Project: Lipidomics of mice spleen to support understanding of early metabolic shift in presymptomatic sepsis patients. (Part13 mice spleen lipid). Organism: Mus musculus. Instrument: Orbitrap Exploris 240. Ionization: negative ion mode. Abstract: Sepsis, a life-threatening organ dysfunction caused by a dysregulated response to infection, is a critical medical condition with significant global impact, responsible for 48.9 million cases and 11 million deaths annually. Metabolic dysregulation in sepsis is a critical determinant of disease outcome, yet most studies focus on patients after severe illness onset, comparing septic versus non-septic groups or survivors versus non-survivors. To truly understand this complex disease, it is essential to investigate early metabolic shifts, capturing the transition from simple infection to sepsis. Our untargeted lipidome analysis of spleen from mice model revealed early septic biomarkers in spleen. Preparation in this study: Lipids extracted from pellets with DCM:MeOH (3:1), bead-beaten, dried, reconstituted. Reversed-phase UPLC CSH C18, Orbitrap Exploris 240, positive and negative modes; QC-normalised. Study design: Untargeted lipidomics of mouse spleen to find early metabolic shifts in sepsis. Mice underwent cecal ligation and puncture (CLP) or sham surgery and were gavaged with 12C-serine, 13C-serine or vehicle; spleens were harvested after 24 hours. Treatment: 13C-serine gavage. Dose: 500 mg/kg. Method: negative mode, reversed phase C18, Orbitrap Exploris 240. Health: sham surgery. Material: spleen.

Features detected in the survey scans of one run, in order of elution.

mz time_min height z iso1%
983.517 7.24 2.2e5 1 44
943.507 7.24 1.8e5 1 55
969.511 7.24 1.5e5 1 93
893.155 7.25 1.3e6 1 88
953.536 7.25 1.3e6 1 56
1083.494 7.25 3.9e5 1 57
1021.522 7.25 3.4e5 1 63
985.470 7.25 1.8e5 - -
803.103 7.27 4.1e5 - -
801.127 7.27 2.5e5 1 81
231.932 7.27 1.8e5 - -
861.552 7.27 1.7e5 1 45
984.466 7.27 1.6e5 - -
1015.507 7.28 7.2e5 1 60
1001.519 7.28 2.5e5 1 52
1030.467 7.28 1.7e5 1 56
877.214 7.29 4.7e5 1 87
371.066 7.29 3.3e5 1 34
297.047 7.30 3.7e5 1 23
491.359 7.31 2.8e5 - -
223.028 7.32 7.4e5 - -
804.197 7.32 7.1e5 - -
585.329 7.32 3.3e5 - -
1027.231 7.32 2.9e5 1 85
1025.509 7.32 2.8e5 - -
892.464 7.32 2.7e5 1 51
1031.536 7.32 1.6e5 1 67
956.517 7.33 1.0e6 1 55
816.531 7.33 6.7e5 1 48
830.494 7.33 4.0e5 1 52
878.523 7.33 3.6e5 1 46
760.513 7.33 2.5e5 - -
962.533 7.34 4.3e5 1 54
843.549 7.34 3.1e5 - -
1017.485 7.34 2.0e5 1 58
803.196 7.35 9.2e5 - -
805.195 7.35 5.2e5 1 56
1024.504 7.35 4.8e5 - -
889.251 7.35 2.7e5 1 78
911.570 7.36 2.8e5 1 62
884.518 7.36 2.4e5 - -
910.522 7.36 2.4e5 - -
967.174 7.36 2.0e5 1 94
940.540 7.36 1.9e5 1 64
1092.493 7.36 1.8e5 1 58
946.494 7.36 1.6e5 - -
1086.475 7.38 2.0e5 1 59
1085.476 7.38 1.5e5 - -
210.950 7.40 1.0e6 - -
493.242 7.40 5.2e5 - -
346.018 7.40 2.1e5 - -
512.166 7.40 1.9e5 1 34
252.997 7.40 1.7e5 - -
271.921 7.40 1.6e5 - -
204.974 7.40 1.5e5 - -
256.955 7.41 7.3e5 - -
746.512 7.42 1.3e6 - -
299.002 7.42 4.1e5 - -
215.868 7.42 3.2e5 - -
502.137 7.42 2.3e5 1 31
229.921 7.42 1.8e5 - -
263.889 7.42 1.5e5 - -
221.842 7.43 4.2e5 - -
207.837 7.43 3.4e5 - -
229.874 7.44 2.5e5 - -
261.892 7.44 2.1e5 - -
720.497 7.44 1.8e5 - -
219.845 7.45 6.5e5 - -
288.936 7.46 2.1e5 - -
879.593 7.46 1.8e5 - -
231.917 7.46 1.6e5 - -
440.889 7.48 1.5e5 - -
892.172 7.50 4.7e5 - -
203.074 7.50 2.8e5 - -
916.026 7.50 1.7e5 - -
747.517 7.51 1.4e6 1 47
968.085 7.51 7.1e5 1 74
959.054 7.51 4.8e5 - -
960.049 7.51 4.7e5 1 72
958.053 7.51 4.6e5 - -
931.105 7.51 3.9e5 - -
912.029 7.51 3.3e5 1 49
920.082 7.51 2.7e5 1 78
946.157 7.51 2.5e5 - -
863.180 7.51 1.9e5 - -
942.021 7.51 1.8e5 - -
372.901 7.51 1.6e5 - -
749.580 7.52 9.4e5 1 50
954.051 7.52 7.4e5 1 49
930.113 7.52 4.8e5 - -
982.534 7.52 3.9e5 - -
945.020 7.52 2.5e5 1 80
858.188 7.52 2.2e5 - -
377.273 7.52 1.7e5 - -
861.550 7.53 7.7e5 1 61
952.050 7.53 6.5e5 1 86
963.083 7.53 6.3e5 1 81
856.510 7.53 4.2e5 1 57
982.087 7.53 3.9e5 1 72
811.127 7.53 2.3e5 - -
976.132 7.53 2.2e5 - -
859.185 7.54 9.0e5 1 86
793.137 7.54 7.6e5 1 30
920.562 7.54 6.5e5 1 58
944.021 7.54 2.6e5 - -
839.185 7.54 2.4e5 - -
1067.113 7.54 2.1e5 - -
943.022 7.54 1.9e5 - -
966.079 7.54 1.7e5 - -
953.120 7.55 7.7e5 - -
744.051 7.55 6.2e5 1 74
671.099 7.55 5.6e5 - -
672.100 7.55 4.3e5 1 54
855.133 7.55 3.8e5 1 85
918.206 7.55 3.3e5 - -
803.104 7.55 3.1e5 - -
842.547 7.55 3.0e5 - -
918.480 7.55 2.9e5 - -
983.537 7.55 2.8e5 - -
521.083 7.55 1.8e5 - -
900.499 7.55 1.8e5 - -
986.468 7.55 1.6e5 - -
893.157 7.56 1.4e6 1 86
653.087 7.56 9.3e5 1 45
203.087 7.56 8.2e5 - -
962.083 7.56 7.9e5 - -
853.135 7.56 3.9e5 - -
854.134 7.56 3.7e5 - -
880.153 7.56 3.0e5 - -
655.067 7.56 3.0e5 - -
567.088 7.56 1.9e5 - -
920.205 7.56 1.8e5 - -
744.563 7.57 9.8e5 1 46
832.511 7.57 7.4e5 1 42
580.495 7.57 4.3e5 1 32
882.153 7.57 2.9e5 - -
734.534 7.57 2.8e5 - -
965.079 7.57 2.7e5 - -
201.071 7.57 2.5e5 - -
955.451 7.57 2.3e5 - -
962.469 7.57 2.2e5 - -
955.121 7.58 6.3e5 1 61
954.122 7.58 6.1e5 - -
931.153 7.58 6.0e5 - -
894.481 7.58 5.0e5 1 58
881.154 7.58 2.8e5 - -
804.105 7.58 2.2e5 - -
805.105 7.58 2.0e5 - -
227.494 7.58 1.6e5 - -
1130.464 7.58 1.5e5 - -
814.542 7.59 3.9e5 1 43
967.174 7.62 3.3e5 1 67
886.521 7.62 2.1e5 - -
835.569 7.62 1.9e5 - -
928.506 7.62 1.6e5 - -
1013.085 7.62 1.6e5 1 94
685.151 7.63 5.9e5 1 69
938.534 7.63 4.5e5 1 53
854.522 7.63 3.5e5 1 44
879.121 7.63 2.4e5 - -
878.122 7.63 2.1e5 - -
373.045 7.63 1.8e5 - -
932.517 7.64 1.1e6 1 58
792.531 7.64 7.5e5 1 44
716.145 7.64 6.4e5 1 44
860.518 7.64 3.1e5 - -
1068.493 7.64 2.2e5 1 64
600.098 7.64 1.8e5 - -
1001.507 7.65 2.9e5 - -
993.486 7.65 2.3e5 - -
922.495 7.65 2.1e5 1 43
858.117 7.65 1.9e5 - -
757.191 7.66 1.1e6 1 65
505.051 7.66 7.9e5 1 40
641.106 7.66 5.2e5 1 53
900.120 7.66 4.6e5 1 80
819.550 7.66 2.7e5 1 46
916.165 7.66 2.7e5 1 93
828.196 7.66 2.5e5 - -
887.530 7.66 2.2e5 - -
857.124 7.66 2.1e5 - -
836.543 7.67 1.3e6 1 54
593.122 7.67 1.3e6 1 59
829.193 7.67 9.8e5 1 84
952.096 7.67 8.1e5 1 67
445.085 7.67 6.8e5 1 37
794.530 7.67 3.4e5 - -
1062.476 7.67 2.7e5 - -
834.566 7.67 2.6e5 - -
850.083 7.67 2.1e5 1 60
908.112 7.67 1.7e5 - -
1007.534 7.67 1.6e5 1 67
847.086 7.68 4.6e5 1 63
923.139 7.68 1.9e5 - -
990.481 7.68 1.6e5 - -
820.188 7.69 1.4e6 1 76
1000.504 7.69 5.3e5 - -
942.067 7.69 3.2e5 1 84
890.089 7.69 3.1e5 1 77
907.107 7.70 3.9e5 - -
882.055 7.71 1.2e6 1 71
838.550 7.71 2.2e5 - -
341.049 7.72 2.7e5 - -
688.492 7.73 2.3e5 1 40
970.102 7.73 1.7e5 1 53
219.845 7.76 7.0e5 - -
221.842 7.76 4.6e5 - -
207.837 7.76 3.6e5 - -
261.892 7.76 2.2e5 - -
215.868 7.77 3.1e5 - -
229.920 7.78 1.8e5 - -
257.819 7.78 1.6e5 - -
255.822 7.78 1.6e5 - -
205.840 7.80 3.7e5 - -
842.034 7.80 2.0e5 1 70
854.061 7.81 1.5e6 1 52
852.063 7.81 1.2e6 1 71
862.091 7.82 1.4e6 1 67
844.032 7.82 2.8e5 1 74
872.119 7.83 4.4e5 1 63
940.161 7.83 2.5e5 - -
951.180 7.83 2.5e5 1 35
897.187 7.84 2.6e5 - -
903.156 7.84 2.2e5 1 81
912.074 7.84 1.8e5 1 83
1010.140 7.85 3.3e5 - -
815.175 7.85 3.2e5 1 74
929.132 7.85 2.7e5 - -
931.134 7.87 3.0e5 - -
939.160 7.87 2.8e5 - -
1011.130 7.87 2.3e5 1 58
727.108 7.87 2.0e5 1 66
964.549 7.87 1.8e5 1 49
947.181 7.88 1.2e6 1 86
567.088 7.88 1.2e6 1 49
521.082 7.88 9.7e5 1 49
805.104 7.88 7.1e5 1 52
1007.147 7.88 6.5e5 1 87
817.158 7.88 3.6e5 1 83
933.103 7.88 3.1e5 1 88
898.189 7.88 3.1e5 1 55
930.133 7.88 3.0e5 - -
922.075 7.88 3.0e5 1 80
814.539 7.88 3.0e5 1 59
936.452 7.88 2.7e5 1 57
896.188 7.88 2.6e5 - -
1030.046 7.88 2.4e5 1 59
956.152 7.88 2.3e5 1 73
1028.048 7.88 2.1e5 1 89
941.159 7.88 2.1e5 - -
818.546 7.88 1.9e5 - -
1026.520 7.88 1.5e5 1 53
878.591 7.89 1.3e6 1 52
803.105 7.89 1.0e6 - -
804.105 7.89 8.6e5 - -
896.562 7.89 5.0e5 1 46
863.162 7.89 4.4e5 1 79
502.138 7.89 3.1e5 - -
874.482 7.89 2.5e5 1 38
1038.077 7.89 2.3e5 1 96
512.166 7.89 1.8e5 - -
877.127 7.89 1.6e5 - -
958.532 7.90 2.9e5 1 52
492.109 7.90 2.0e5 1 28
504.135 7.90 1.8e5 1 40
796.466 7.90 1.6e5 1 38
806.495 7.91 7.8e5 1 46
868.465 7.91 4.5e5 1 53
217.865 7.91 2.2e5 - -
299.002 7.92 3.5e5 - -
773.533 7.94 3.5e5 1 44
765.548 7.95 4.3e5 - -
968.098 7.95 2.1e5 - -
976.132 7.95 2.1e5 1 61
966.103 7.95 1.9e5 - -
1093.103 7.96 3.9e5 - -
1095.101 7.97 1.5e5 - -
1047.113 7.99 3.1e5 - -
1038.133 7.99 2.4e5 1 104
969.101 7.99 1.7e5 - -
1049.161 7.99 1.7e5 - -
1064.128 7.99 1.6e5 - -
746.512 8.00 2.0e5 - -
967.169 8.00 1.6e5 - -
836.581 8.01 6.7e5 1 57
1037.087 8.01 4.6e5 - -
1072.180 8.01 3.4e5 1 90
995.197 8.01 3.1e5 - -
378.918 8.01 1.7e5 - -
790.538 8.02 7.0e5 - -
1092.103 8.02 6.0e5 - -
1063.228 8.02 4.5e5 - -
1100.133 8.02 3.6e5 - -
1028.098 8.02 2.9e5 - -
288.937 8.02 2.8e5 - -
1108.108 8.02 1.7e5 - -
976.233 8.03 5.6e5 - -
973.220 8.03 4.5e5 - -
1066.067 8.03 3.5e5 1 83
999.121 8.03 3.2e5 - -
1071.179 8.03 3.0e5 - -
440.888 8.03 2.8e5 - -
997.195 8.03 2.4e5 - -
869.182 8.03 1.6e5 - -
508.876 8.03 1.6e5 - -
954.128 8.04 8.2e5 1 69
203.074 8.04 4.0e5 - -
953.103 8.04 3.6e5 - -
1067.210 8.04 2.6e5 - -
310.931 8.04 2.1e5 - -
238.062 8.04 2.0e5 - -
931.225 8.04 1.7e5 - -
1085.129 8.04 1.6e5 - -
299.044 8.05 7.5e5 - -
304.914 8.05 7.4e5 - -
1068.065 8.05 6.1e5 - -
997.123 8.05 4.4e5 - -
1054.095 8.05 3.9e5 1 98
791.542 8.05 3.9e5 - -
987.211 8.05 3.6e5 1 50
969.164 8.05 2.4e5 - -
237.812 8.05 2.1e5 - -
1104.134 8.05 2.0e5 - -
502.859 8.05 1.8e5 - -
203.087 8.06 1.1e6 - -
1036.088 8.06 1.1e6 - -
298.047 8.06 1.1e6 - -
741.159 8.06 9.3e5 - -
669.119 8.06 8.3e5 - -
1091.105 8.06 6.6e5 - -
1027.195 8.06 4.5e5 - -
954.359 8.06 4.0e5 - -
995.123 8.06 3.9e5 1 82
317.072 8.06 3.6e5 - -
729.177 8.06 3.5e5 1 60
1005.152 8.06 3.5e5 1 90
1118.137 8.06 2.7e5 1 59
201.071 8.06 2.4e5 - -
1034.155 8.06 2.4e5 1 88
932.225 8.06 2.2e5 - -
1072.063 8.06 2.2e5 - -
996.195 8.06 1.8e5 - -
237.806 8.06 1.7e5 - -
1012.229 8.06 1.7e5 - -
579.070 8.07 1.3e6 1 54
670.120 8.07 7.9e5 1 64
742.161 8.07 7.2e5 - -
1064.226 8.07 4.5e5 1 94
1101.133 8.07 3.5e5 - -
986.211 8.07 3.4e5 - -
787.164 8.07 2.9e5 1 67
1057.100 8.07 2.4e5 - -
974.219 8.07 2.2e5 - -
315.057 8.07 2.1e5 - -
655.158 8.07 2.0e5 - -
1044.179 8.07 1.9e5 - -
519.103 8.07 1.7e5 - -
507.121 8.08 1.4e6 1 45
953.129 8.08 9.0e5 - -
1090.104 8.08 5.7e5 - -
1069.065 8.08 4.4e5 1 93
998.122 8.08 3.3e5 - -
989.210 8.08 2.7e5 - -
372.901 8.08 2.6e5 - -
227.494 8.08 2.1e5 - -
1090.180 8.08 2.0e5 - -
238.312 8.08 1.9e5 - -
203.082 8.09 4.0e5 - -
731.175 8.09 2.5e5 - -
937.180 8.09 2.4e5 - -
570.846 8.09 2.1e5 - -
1046.115 8.10 5.9e5 - -
894.481 8.10 4.5e5 - -
985.212 8.10 3.0e5 - -
1094.101 8.10 2.8e5 - -
993.201 8.10 2.4e5 - -
877.212 8.10 1.7e5 - -
832.510 8.11 7.3e5 - -
1102.133 8.11 3.3e5 1 70
867.186 8.11 2.8e5 - -
834.517 8.11 1.6e5 - -
1038.130 8.13 2.9e5 - -
962.468 8.13 2.7e5 1 91
248.900 8.13 1.7e5 - -
887.564 8.14 6.6e5 1 48
1055.156 8.14 2.9e5 - -
1047.117 8.14 2.6e5 - -
900.498 8.14 2.5e5 - -
1029.098 8.14 2.3e5 - -
1021.127 8.14 2.0e5 - -
833.514 8.15 3.8e5 - -
744.069 8.15 3.4e5 - -
977.128 8.15 2.3e5 - -
966.102 8.15 2.0e5 1 59
1048.161 8.15 1.9e5 - -
895.485 8.16 3.6e5 - -
653.087 8.17 7.0e5 1 57
865.592 8.17 6.4e5 1 42
744.210 8.17 5.1e5 - -
861.184 8.17 4.8e5 1 68
